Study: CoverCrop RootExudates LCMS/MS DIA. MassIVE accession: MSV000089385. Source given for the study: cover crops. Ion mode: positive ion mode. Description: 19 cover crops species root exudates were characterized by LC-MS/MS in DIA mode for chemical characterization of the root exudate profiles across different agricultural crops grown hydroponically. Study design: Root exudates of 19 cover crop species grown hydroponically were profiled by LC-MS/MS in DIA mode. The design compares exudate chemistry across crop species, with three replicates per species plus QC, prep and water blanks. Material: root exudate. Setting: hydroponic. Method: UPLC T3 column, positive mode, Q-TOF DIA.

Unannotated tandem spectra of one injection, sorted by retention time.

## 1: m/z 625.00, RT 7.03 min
strong (>30%): 270.2430 491.2375 116.0709 330.2645 623.3972
medium (5-30%): 492.2404 271.2464 579.3706 207.0656 331.2674

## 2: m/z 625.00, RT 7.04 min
strong (>30%): 270.2429 491.2365 116.0708 330.2640
medium (5-30%): 623.3962 492.2395 271.2464 579.3693 331.2671 207.0654

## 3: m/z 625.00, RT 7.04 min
strong (>30%): 491.2371 270.2431 116.0710 330.2643
medium (5-30%): 623.3976 492.2402 271.2461 331.2680 579.3708 583.2736

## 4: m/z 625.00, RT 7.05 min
strong (>30%): 491.2370 270.2430 116.0707 330.2638
medium (5-30%): 492.2404 623.3964 271.2462 579.3699 357.2032 583.2722

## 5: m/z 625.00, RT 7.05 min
strong (>30%): 491.2368 270.2425 116.0705 623.3970
medium (5-30%): 330.2637 492.2398 357.2041 429.1881 583.2723 579.3696

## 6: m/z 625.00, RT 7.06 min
strong (>30%): 491.2368 240.2323 270.2422 623.3970 116.0705 357.2031
medium (5-30%): 429.1880 330.2642 492.2393 583.2732

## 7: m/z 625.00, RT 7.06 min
strong (>30%): 240.2327 491.2379 623.3970
medium (5-30%): 357.2041 429.1875 270.2418 241.2358 265.1077 207.0655 445.2694

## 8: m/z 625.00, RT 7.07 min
strong (>30%): 240.2325
medium (5-30%): 623.3970 241.2358 511.1572 265.1076 491.2382 345.2500 207.0655 429.1894 445.2689

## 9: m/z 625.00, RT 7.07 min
strong (>30%): 240.2325
medium (5-30%): 511.1573 241.2360 265.1075 345.2504 623.3967 207.0651 365.2765 149.0233 445.2689

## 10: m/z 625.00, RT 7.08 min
strong (>30%): 240.2324
medium (5-30%): 511.1571 265.1071 241.2356 345.2511 623.3970 207.0655 365.2771 149.0232 512.1614

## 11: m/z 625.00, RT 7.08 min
strong (>30%): 240.2326 511.1572
medium (5-30%): 265.1077 241.2359 345.2511 207.0652 623.3970 365.2776 439.3570 149.0234

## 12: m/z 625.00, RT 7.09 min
strong (>30%): 240.2328 511.1574
medium (5-30%): 265.1075 439.3569 241.2361 435.1748 207.0656 623.3966 509.1420 345.2514

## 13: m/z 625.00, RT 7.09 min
strong (>30%): 240.2328 511.1573 265.1075 439.3574 509.1422
medium (5-30%): 587.1728 435.1751 508.2880 623.3971 207.0662

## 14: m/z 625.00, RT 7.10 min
strong (>30%): 587.1721 565.1899 240.2326 265.1073 317.1845 509.1421 511.1569 588.1757
medium (5-30%): 439.3563 222.1278

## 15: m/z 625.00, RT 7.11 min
strong (>30%): 587.1719 565.1901 588.1755
medium (5-30%): 566.1936 317.1839 222.1274 265.1076 509.1414 511.1573 149.0236

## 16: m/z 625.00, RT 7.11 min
strong (>30%): 587.1716 565.1896 588.1747
medium (5-30%): 566.1933 317.1837 222.1275 457.1328 149.0233 511.1573 265.1071

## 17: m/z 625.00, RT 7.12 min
strong (>30%): 587.1722 565.1904 588.1757
medium (5-30%): 566.1935 511.1582 265.1075 149.0237 207.0656 222.1279 457.1328

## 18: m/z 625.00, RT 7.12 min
strong (>30%): 587.1719 565.1906 588.1755
medium (5-30%): 566.1940 511.1579 265.1076 149.0236 207.0653 451.0996 222.1277

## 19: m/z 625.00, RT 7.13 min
strong (>30%): 587.1721 565.1901 511.1575 588.1754 265.1070
medium (5-30%): 149.0234 207.0655 566.1935 451.0998 222.1276

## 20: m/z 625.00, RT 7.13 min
strong (>30%): 587.1722 565.1901 511.1570 265.1075 149.0236 207.0655 451.0993 588.1763
medium (5-30%): 566.1945 512.1613

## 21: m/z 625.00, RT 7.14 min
strong (>30%): 511.1573 265.1072 587.1720 149.0234 207.0656 565.1907 451.0994
medium (5-30%): 279.0943 512.1606 588.1752

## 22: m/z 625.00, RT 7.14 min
strong (>30%): 511.1570 265.1075 149.0233 207.0654 451.0999 587.1723 425.1597
medium (5-30%): 84.9602 279.0940 565.1900

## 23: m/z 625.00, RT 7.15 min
strong (>30%): 511.1572 265.1069 207.0655 149.0235 425.1611 84.9601 286.2530 279.0939 201.0460 451.0987

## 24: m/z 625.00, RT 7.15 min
strong (>30%): 511.1577 265.1070 207.0655 149.0232 84.9598 425.1596 279.0924 286.2522 201.0468 395.1680

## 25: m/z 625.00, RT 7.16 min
strong (>30%): 511.1578 265.1077 207.0654 149.0235 279.0940 201.0469 84.9595 286.2531 425.1623 395.1689

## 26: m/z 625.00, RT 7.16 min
strong (>30%): 511.1575 265.1078 207.0657 149.0236 84.9598 279.0935 201.0476 286.2537 254.1914 623.3967

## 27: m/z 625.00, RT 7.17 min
strong (>30%): 511.1577 265.1074 207.0656 149.0239 279.0946 84.9599 201.0472 347.3061 254.1909 286.2537

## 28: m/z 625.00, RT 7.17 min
strong (>30%): 265.1075 511.1577 347.3062 207.0654 149.0236 279.0936 84.9599 201.0471 475.2413 373.1983

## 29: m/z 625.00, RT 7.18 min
strong (>30%): 347.3060 214.2532 265.1076 207.0658 511.1576 149.0240 279.0943 84.9598 475.2423 201.0467

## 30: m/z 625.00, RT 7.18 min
strong (>30%): 214.2535 347.3056
medium (5-30%): 265.1075 207.0654 149.0235 279.0932 201.0475 84.9601 511.1573 286.2533

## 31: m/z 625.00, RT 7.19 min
strong (>30%): 214.2532
medium (5-30%): 347.3054 207.0664 559.2516 215.2569 149.0239 265.1076 201.0470 84.9598 279.0934

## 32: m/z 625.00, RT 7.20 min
strong (>30%): 214.2531
medium (5-30%): 215.2568 559.2521 207.0656 347.3057 331.1518 149.0238 201.0474 265.1072 286.2532

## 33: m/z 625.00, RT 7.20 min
strong (>30%): 214.2532
medium (5-30%): 215.2567 331.1524 149.0236 207.0656 559.2509 279.0941 519.1836 286.2526 201.0471

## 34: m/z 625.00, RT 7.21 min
strong (>30%): 214.2532
medium (5-30%): 279.0937 207.0660 149.0236 286.2531 331.1516 519.1838 511.1566 84.9601 265.1087

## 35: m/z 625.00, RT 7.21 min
strong (>30%): 214.2532 491.2372
medium (5-30%): 207.0659 511.1586 201.0473 519.1840 149.0241 286.2531 84.9603 279.0932

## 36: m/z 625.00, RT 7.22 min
strong (>30%): 491.2362
medium (5-30%): 492.2398 214.2531 441.3730 423.3616 511.1576 513.2663 519.1841 207.0655 201.0471

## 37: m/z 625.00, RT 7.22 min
strong (>30%): 491.2363
medium (5-30%): 492.2399 441.3725 423.3619 599.3932 237.1125 442.3757
weak (<5%): 435.1741 424.3651 493.2426

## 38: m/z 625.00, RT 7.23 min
strong (>30%): 491.2366 441.3723 423.3613
medium (5-30%): 599.3934 492.2424 237.1122 442.3754 424.3651 435.1734 617.4033

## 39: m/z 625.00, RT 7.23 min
strong (>30%): 491.2362 441.3722
medium (5-30%): 423.3618 492.2383 599.3937 237.1123 442.3758 424.3652 435.1733 617.4039

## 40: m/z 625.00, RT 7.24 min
strong (>30%): 491.2362
medium (5-30%): 441.3724 492.2401 423.3618 599.3936 237.1124 442.3759 424.3655 617.4045 435.1732

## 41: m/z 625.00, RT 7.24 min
strong (>30%): 491.2362
medium (5-30%): 441.3722 492.2393 423.3616 599.3934 237.1122 442.3755 424.3649 435.1730
weak (<5%): 617.4041

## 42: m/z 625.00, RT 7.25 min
strong (>30%): 491.2357
medium (5-30%): 492.2394 441.3726 423.3622 599.3940 237.1125 442.3761
weak (<5%): 424.3657 435.1736 617.4047

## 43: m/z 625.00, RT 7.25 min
strong (>30%): 491.2365
medium (5-30%): 492.2399 441.3725 423.3618 599.3936 237.1122 442.3759
weak (<5%): 228.2688 424.3652 435.1734

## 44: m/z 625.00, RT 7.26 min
strong (>30%): 491.2364
medium (5-30%): 492.2393 441.3723 423.3619 228.2688 599.3935 237.1124 442.3759
weak (<5%): 424.3653 435.1736

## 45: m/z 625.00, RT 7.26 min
strong (>30%): 491.2361
medium (5-30%): 492.2392 441.3724 228.2689 423.3620 599.3940 237.1124 442.3760 424.3650 435.1734

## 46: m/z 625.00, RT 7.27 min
strong (>30%): 491.2361
medium (5-30%): 228.2688 492.2396 441.3720 423.3611 599.3928 431.2609 237.1127 442.3760
weak (<5%): 435.1732

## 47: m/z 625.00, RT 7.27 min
strong (>30%): 491.2365 228.2687
medium (5-30%): 492.2394 431.2609 441.3723 423.3617 511.1569 505.3340 495.1266 236.1429

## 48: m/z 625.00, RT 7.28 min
strong (>30%): 491.2365 431.2609 228.2686 495.1263 511.1574
medium (5-30%): 505.3333 236.1432 242.2844 492.2400 441.3726

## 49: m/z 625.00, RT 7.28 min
strong (>30%): 495.1259 431.2605 491.2369 228.2691
medium (5-30%): 505.3340 180.1382 511.1566 496.1300 149.0235 207.0657

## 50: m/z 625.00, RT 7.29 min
strong (>30%): 495.1262 431.2611 180.1389
medium (5-30%): 496.1298 505.3347 152.1440 511.1582 320.2199 491.2379 149.0236

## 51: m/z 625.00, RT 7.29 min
strong (>30%): 495.1258 431.2607 180.1387
medium (5-30%): 505.3337 496.1294 152.1434 320.2193 511.1572 491.2380 432.2645

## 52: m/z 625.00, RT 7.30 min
strong (>30%): 495.1261 431.2609 180.1384
medium (5-30%): 505.3346 496.1293 152.1434 320.2195 511.1568 432.2650 483.2569

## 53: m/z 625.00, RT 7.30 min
strong (>30%): 495.1259 431.2606 505.3340 180.1384
medium (5-30%): 496.1292 152.1439 320.2199 432.2646 483.2562 423.3622

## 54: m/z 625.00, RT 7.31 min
strong (>30%): 431.2610 495.1261 505.3340
medium (5-30%): 180.1384 432.2646 496.1285 483.2550 152.1440 423.3630 506.3368

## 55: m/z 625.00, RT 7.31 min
strong (>30%): 431.2612 505.3339 495.1259
medium (5-30%): 432.2646 506.3377 497.3630 84.9601 180.1384 286.2529 279.0934

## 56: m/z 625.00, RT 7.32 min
strong (>30%): 431.2611 505.3343
medium (5-30%): 432.2645 506.3373 497.3610 495.1261 201.0468 569.2013 279.0936 286.2536

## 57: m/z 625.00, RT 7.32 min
strong (>30%): 431.2612 505.3342
medium (5-30%): 506.3379 432.2649 569.2019 447.2121 497.3623 475.2864 597.2870 272.2577

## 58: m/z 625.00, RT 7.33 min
strong (>30%): 505.3346 431.2614
medium (5-30%): 447.2111 506.3377 597.2880 432.2651 272.2585 569.2021 475.2874 522.3041

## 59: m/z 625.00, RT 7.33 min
strong (>30%): 505.3342 431.2610 447.2101
medium (5-30%): 506.3380 597.2873 272.2576 569.2011 432.2646 522.3032 475.2864

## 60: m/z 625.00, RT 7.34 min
strong (>30%): 505.3346 431.2613 447.2100
medium (5-30%): 506.3375 597.2874 569.2001 272.2581 475.2864 432.2649 522.3035

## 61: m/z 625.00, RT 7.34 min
strong (>30%): 505.3343 431.2613 447.2104
medium (5-30%): 511.1578 506.3381 597.2878 569.2012 272.2581 265.1076 475.2864

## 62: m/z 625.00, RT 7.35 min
strong (>30%): 505.3343 511.1573 431.2611
medium (5-30%): 447.2105 506.3378 597.2882 512.1607 265.1080 207.0664 569.2000

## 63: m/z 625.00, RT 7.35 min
strong (>30%): 511.1571 505.3345
medium (5-30%): 512.1608 431.2613 265.1073 506.3384 207.0653 149.0235 357.2035 597.2881

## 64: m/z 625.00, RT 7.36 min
strong (>30%): 511.1575 505.3347
medium (5-30%): 512.1611 265.1077 207.0655 149.0236 355.0815 506.3380 431.2611 471.1654

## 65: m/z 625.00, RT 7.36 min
strong (>30%): 511.1578 505.3347
medium (5-30%): 512.1615 265.1076 207.0656 149.0238 355.0815 471.1654 189.0550 297.0396

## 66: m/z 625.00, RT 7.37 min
strong (>30%): 511.1578 505.3348
medium (5-30%): 512.1614 265.1076 207.0657 149.0237 355.0815 471.1650 189.0551 321.1346

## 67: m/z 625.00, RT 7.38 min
strong (>30%): 511.1577 505.3347
medium (5-30%): 512.1612 265.1075 207.0655 149.0235 355.0816 471.1654 506.3385 321.1342

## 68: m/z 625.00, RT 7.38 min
strong (>30%): 511.1571 505.3344
medium (5-30%): 512.1607 265.1073 207.0656 506.3376 149.0234 355.0809 471.1655 321.1338

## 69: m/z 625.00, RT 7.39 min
strong (>30%): 511.1575 505.3350
medium (5-30%): 512.1611 506.3380 265.1074 207.0660 149.0237 355.0815 321.1353 222.1277

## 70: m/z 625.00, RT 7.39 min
strong (>30%): 505.3346 511.1577
medium (5-30%): 506.3381 512.1609 265.1074 222.1286 207.0656 149.0237 549.3602 519.3132

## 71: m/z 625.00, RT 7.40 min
strong (>30%): 511.1574 505.3344
medium (5-30%): 512.1610 506.3385 222.1281 265.1073 207.0657 149.0238 549.3604 593.3869

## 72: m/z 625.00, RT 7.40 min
strong (>30%): 511.1572 505.3347
medium (5-30%): 512.1606 265.1072 222.1279 506.3375 207.0651 149.0235 355.0810 522.3037

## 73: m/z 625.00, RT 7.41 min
strong (>30%): 511.1579 505.3350
medium (5-30%): 512.1612 265.1077 207.0657 149.0238 355.0819 222.1285 506.3387 522.3044

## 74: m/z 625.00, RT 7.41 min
strong (>30%): 511.1573
medium (5-30%): 505.3345 512.1609 265.1074 207.0655 355.0810 149.0237 471.1648 189.0552 222.1280

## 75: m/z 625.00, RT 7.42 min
strong (>30%): 511.1575
medium (5-30%): 512.1613 505.3344 265.1075 207.0654 149.0235 355.0813 471.1656 189.0551 297.0396

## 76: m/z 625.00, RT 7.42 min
strong (>30%): 511.1572
medium (5-30%): 512.1608 505.3345 265.1074 149.0235 355.0814 207.0656 471.1649 189.0552 297.0396

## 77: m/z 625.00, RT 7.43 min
strong (>30%): 511.1572
medium (5-30%): 505.3345 512.1607 265.1076 207.0655 149.0236 355.0810 471.1647 189.0553 297.0392

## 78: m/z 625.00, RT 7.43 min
strong (>30%): 511.1567 505.3341
medium (5-30%): 512.1602 265.1071 207.0652 149.0232 563.2565 355.0808 506.3371 471.1647

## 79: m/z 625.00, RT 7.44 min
strong (>30%): 511.1570 505.3341
medium (5-30%): 563.2570 512.1607 333.1681 207.0657 149.0235 265.1072 209.1176 506.3379

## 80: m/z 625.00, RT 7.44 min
strong (>30%): 511.1568 505.3343 333.1673 563.2573 209.1174
medium (5-30%): 512.1606 207.0655 149.0235 265.1079 593.3858

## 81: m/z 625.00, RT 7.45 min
strong (>30%): 511.1571 333.1672 505.3340 563.2573 209.1174
medium (5-30%): 512.1609 207.0653 149.0232 593.3861 265.1075

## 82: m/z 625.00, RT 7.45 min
strong (>30%): 511.1570 333.1674 505.3345 209.1172
medium (5-30%): 563.2574 512.1609 207.0657 149.0233 265.1077 237.1129

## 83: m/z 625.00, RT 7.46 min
strong (>30%): 511.1573 333.1674 505.3343 209.1175
medium (5-30%): 512.1616 149.0239 207.0657 265.1073 252.1754 563.2571

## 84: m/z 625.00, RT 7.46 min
strong (>30%): 511.1570 505.3345 333.1680
medium (5-30%): 512.1603 209.1172 252.1746 265.1069 149.0234 207.0654 392.1557

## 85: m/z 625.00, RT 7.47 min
strong (>30%): 511.1573 505.3340
medium (5-30%): 392.1546 512.1605 333.1669 477.2202 265.1076 207.0656 149.0235 252.1747

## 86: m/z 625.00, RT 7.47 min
strong (>30%): 511.1576 392.1553 505.3342
medium (5-30%): 477.2212 512.1603 207.0654 347.2666 265.1076 593.3868 149.0236

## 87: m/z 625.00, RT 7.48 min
strong (>30%): 511.1569 392.1557 505.3333 477.2207 359.2668
medium (5-30%): 463.2586 512.1606 347.2674 593.3863 149.0236

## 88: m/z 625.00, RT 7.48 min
strong (>30%): 511.1571 359.2667 392.1551 505.3342 463.2592 477.2215 593.3865 607.3664
medium (5-30%): 347.2673 373.1428

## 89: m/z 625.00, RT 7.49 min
strong (>30%): 359.2666 511.1572 463.2600 505.3341 392.1557 593.3869 607.3655 477.2215 563.3396 613.2261

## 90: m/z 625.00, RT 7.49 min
strong (>30%): 359.2675 463.2592 505.3345 593.3871 607.3658 613.2263 201.0475 279.0941 511.1576 563.3404

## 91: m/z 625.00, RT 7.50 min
strong (>30%): 593.3863 607.3669 505.3344 359.2669 613.2259 201.0473 463.2594 279.0938 84.9603 252.1760

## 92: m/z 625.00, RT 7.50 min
strong (>30%): 593.3867 607.3667 84.9601 505.3348 207.0666 201.0475 252.1765 613.2261 228.0847 243.1028

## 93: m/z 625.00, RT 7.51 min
strong (>30%): 607.3661 593.3878 243.1023 84.9599 505.3345 279.0941 252.1759 228.0842 265.1087 201.0471

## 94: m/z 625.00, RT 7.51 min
strong (>30%): 135.0806 607.3661 593.3867 201.0471 279.0943 84.9599 328.1531 243.1029 207.0664 505.3331

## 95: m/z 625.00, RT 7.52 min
strong (>30%): 135.0804 429.1886 593.3859 328.1521 607.3645 84.9596 279.0945 201.0470 503.3177 505.3337

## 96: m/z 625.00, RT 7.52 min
strong (>30%): 591.2538 429.1884 135.0810 328.1534 607.3666 84.9601 593.3866 201.0468 279.0946 503.3182

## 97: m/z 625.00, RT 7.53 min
strong (>30%): 591.2527 429.1889
medium (5-30%): 592.2557 84.9600 279.0949 593.3868 135.0806 201.0468 607.3654 328.1520

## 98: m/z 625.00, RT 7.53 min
strong (>30%): 591.2524
medium (5-30%): 592.2562 429.1877 279.0934 201.0464 84.9600 613.2305 593.3859 607.3660 237.1124

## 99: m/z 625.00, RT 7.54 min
strong (>30%): 591.2522
medium (5-30%): 592.2560 237.1132 593.2602 84.9596 201.0469 429.1884 613.2308 279.0945 593.3862

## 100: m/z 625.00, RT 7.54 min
strong (>30%): 591.2521
medium (5-30%): 592.2552 237.1123 593.2584 613.2310 201.0467 279.0934 84.9599 607.2236
weak (<5%): 293.1750
